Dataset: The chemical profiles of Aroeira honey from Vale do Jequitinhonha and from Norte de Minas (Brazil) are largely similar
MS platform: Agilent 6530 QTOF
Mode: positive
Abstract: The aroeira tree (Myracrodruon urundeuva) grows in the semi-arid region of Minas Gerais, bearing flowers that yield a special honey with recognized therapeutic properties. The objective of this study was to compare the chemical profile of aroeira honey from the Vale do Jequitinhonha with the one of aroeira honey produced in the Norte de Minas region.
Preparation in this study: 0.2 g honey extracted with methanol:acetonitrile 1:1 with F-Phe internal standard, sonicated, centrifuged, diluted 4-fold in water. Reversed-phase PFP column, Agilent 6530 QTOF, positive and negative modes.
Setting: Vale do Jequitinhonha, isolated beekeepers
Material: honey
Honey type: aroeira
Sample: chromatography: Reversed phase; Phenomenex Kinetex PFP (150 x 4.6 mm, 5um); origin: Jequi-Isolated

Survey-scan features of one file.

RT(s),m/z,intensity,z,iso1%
622,141.957,1.2e3,-,-
622,223.093,1.2e3,-,-
622,361.138,1.2e3,-,-
622,136.111,1.2e3,-,-
622,435.182,1.1e3,-,-
622,446.797,1.0e3,-,-
622,105.034,9.1e2,-,-
623,213.103,3.1e3,-,-
623,158.154,1.4e3,-,-
623,283.107,1.3e3,-,-
623,402.165,9.9e2,-,-
623,395.162,9.0e2,-,-
624,119.086,1.8e3,-,-
624,186.148,1.4e3,-,-
624,209.115,1.2e3,-,-
624,137.059,1.1e3,-,-
624,161.132,1.0e3,-,-
624,167.033,9.8e2,-,-
625,120.081,3.4e3,-,-
625,121.101,2.0e3,-,-
625,207.102,1.9e3,-,-
625,165.127,1.4e3,-,-
625,147.117,1.3e3,-,-
625,243.941,1.1e3,-,-
625,325.119,1.0e3,-,-
625,252.157,9.4e2,-,-
625,267.116,9.0e2,-,-
625,207.099,2.3e3,-,-
625,102.128,2.2e3,-,-
625,309.098,1.5e3,-,-
625,185.072,1.4e3,-,-
625,349.182,9.3e2,-,-
626,189.128,2.5e3,-,-
626,503.307,1.4e3,-,-
626,353.114,1.3e3,-,-
626,321.094,1.1e3,-,-
626,122.127,1.0e3,-,-
626,183.092,3.5e3,-,-
626,520.331,1.8e3,1,43
626,149.060,1.5e3,-,-
626,124.991,1.5e3,-,-
626,303.144,1.5e3,-,-
626,249.112,9.6e2,-,-
627,351.171,2.6e3,1,36
627,229.017,1.7e3,-,-
627,144.103,9.0e2,-,-
627,287.110,1.8e3,-,-
627,111.080,1.1e3,-,-
627,107.049,9.6e2,-,-
628,195.033,3.4e3,-,-
628,263.128,3.1e3,-,-
628,123.117,2.7e3,-,-
628,371.159,1.4e3,-,-
628,387.133,1.2e3,-,-
628,227.108,1.1e3,-,-
628,407.226,1.0e3,-,-
629,293.101,2.2e3,-,-
629,219.060,1.4e3,-,-
629,235.023,1.2e3,-,-
629,328.144,1.1e3,-,-
629,139.006,1.1e3,-,-
629,239.086,9.9e2,-,-
629,313.174,9.2e2,-,-
629,223.065,9.2e2,-,-
629,200.060,2.2e3,-,-
629,312.165,1.5e3,-,-
629,356.179,1.3e3,-,-
629,184.086,1.1e3,-,-
629,443.801,9.0e2,-,-
630,393.105,1.5e3,-,-
630,167.061,1.4e3,-,-
630,135.080,1.1e3,-,-
630,204.981,9.7e2,-,-
630,297.240,1.9e3,-,-
630,138.090,1.9e3,-,-
630,136.113,1.2e3,-,-
630,167.064,1.2e3,-,-
630,539.267,1.1e3,-,-
631,179.058,1.3e3,-,-
631,126.967,1.2e3,-,-
631,455.180,1.1e3,-,-
631,374.198,1.6e3,-,-
631,369.064,1.0e3,-,-
631,122.053,8.9e2,-,-
632,197.054,2.0e3,-,-
632,355.129,1.9e3,-,-
632,209.154,1.7e3,-,-
632,167.036,1.4e3,-,-
632,441.802,1.1e3,-,-
632,186.151,1.0e3,-,-
632,179.066,9.0e2,-,-
633,315.158,1.9e3,-,-
633,317.118,1.3e3,-,-
633,207.032,1.0e3,-,-
633,131.086,1.0e3,-,-
633,249.146,9.5e2,-,-
633,273.096,1.2e3,-,-
633,377.216,1.1e3,-,-
633,268.064,9.9e2,-,-
633,128.144,9.2e2,-,-
634,199.064,1.7e3,-,-
634,261.124,1.4e3,-,-
634,143.059,9.1e2,-,-
634,109.076,1.2e3,-,-
634,151.074,1.0e3,-,-
634,449.791,1.0e3,-,-
635,179.143,2.8e3,-,-
635,217.107,2.2e3,-,-
635,303.178,1.8e3,-,-
635,181.072,9.5e2,-,-
635,173.081,3.1e3,-,-
635,323.136,1.7e3,-,-
635,155.070,1.6e3,-,-
635,281.093,1.2e3,-,-
635,311.138,1.1e3,-,-
635,133.100,1.0e3,-,-
635,105.037,1.0e3,-,-
636,111.044,1.6e3,-,-
636,150.121,1.0e3,-,-
636,194.118,1.0e3,-,-
636,139.007,9.0e2,-,-
636,477.204,1.8e3,-,-
637,261.121,1.7e3,-,-
637,165.055,1.6e3,-,-
637,245.076,1.3e3,-,-
637,339.135,2.4e3,-,-
637,365.102,1.1e3,-,-
637,261.044,9.9e2,-,-
638,251.125,3.4e3,-,-
638,333.154,2.6e3,-,-
638,205.017,2.5e3,-,-
638,116.931,1.4e3,-,-
638,162.112,1.2e3,-,-
638,353.302,1.0e3,-,-
638,349.178,9.9e2,-,-
638,371.169,9.7e2,-,-
638,241.944,2.5e3,-,-
638,460.276,1.8e3,-,-
638,133.101,1.8e3,-,-
638,251.024,1.7e3,-,-
638,150.091,9.8e2,-,-
638,280.100,8.9e2,-,-
639,149.059,3.5e3,-,-
639,105.035,1.3e3,-,-
639,111.093,1.0e3,-,-
639,363.115,1.0e3,-,-
639,119.088,9.8e2,-,-
639,517.224,1.2e3,-,-
639,347.167,1.0e3,-,-
639,138.966,9.4e2,-,-
640,371.127,1.9e3,-,-
640,111.090,1.2e3,-,-
640,215.125,1.2e3,-,-
640,181.077,1.1e3,-,-
640,517.231,9.4e2,-,-
640,204.888,9.1e2,-,-
640,152.981,9.0e2,-,-
640,137.097,1.2e3,-,-
640,292.145,1.0e3,-,-
641,361.144,1.1e3,-,-
641,214.062,1.0e3,-,-
641,200.063,9.4e2,-,-
641,348.121,1.1e3,-,-
641,136.078,1.0e3,-,-
641,111.011,9.9e2,-,-
641,479.209,9.0e2,-,-
641,289.130,8.9e2,-,-
642,455.183,3.2e3,1,33
642,263.089,1.4e3,-,-
642,167.062,9.8e2,-,-
642,151.111,9.5e2,-,-
642,162.115,9.4e2,-,-
642,255.086,9.3e2,-,-
642,121.103,9.1e2,-,-
642,279.159,1.2e3,-,-
642,147.081,1.1e3,-,-
642,273.182,1.0e3,-,-
643,219.061,2.9e3,-,-
643,174.091,1.8e3,-,-
643,369.146,1.5e3,-,-
643,303.148,1.2e3,-,-
643,547.333,1.1e3,-,-
643,190.049,1.0e3,-,-
643,281.096,9.5e2,-,-
643,379.282,9.5e2,-,-
643,665.203,8.8e2,-,-
643,220.097,3.6e3,1,26
643,223.006,3.6e3,-,-
643,431.101,3.3e3,-,-
643,455.181,3.1e3,1,34
643,151.076,3.0e3,-,-
643,329.172,2.8e3,1,24
643,297.240,2.6e3,-,-
643,314.129,2.4e3,-,-
643,179.071,2.0e3,-,-
643,134.070,1.8e3,-,-
643,333.003,1.8e3,-,-
643,135.081,1.6e3,-,-
643,123.080,1.5e3,-,-
643,453.085,1.5e3,-,-
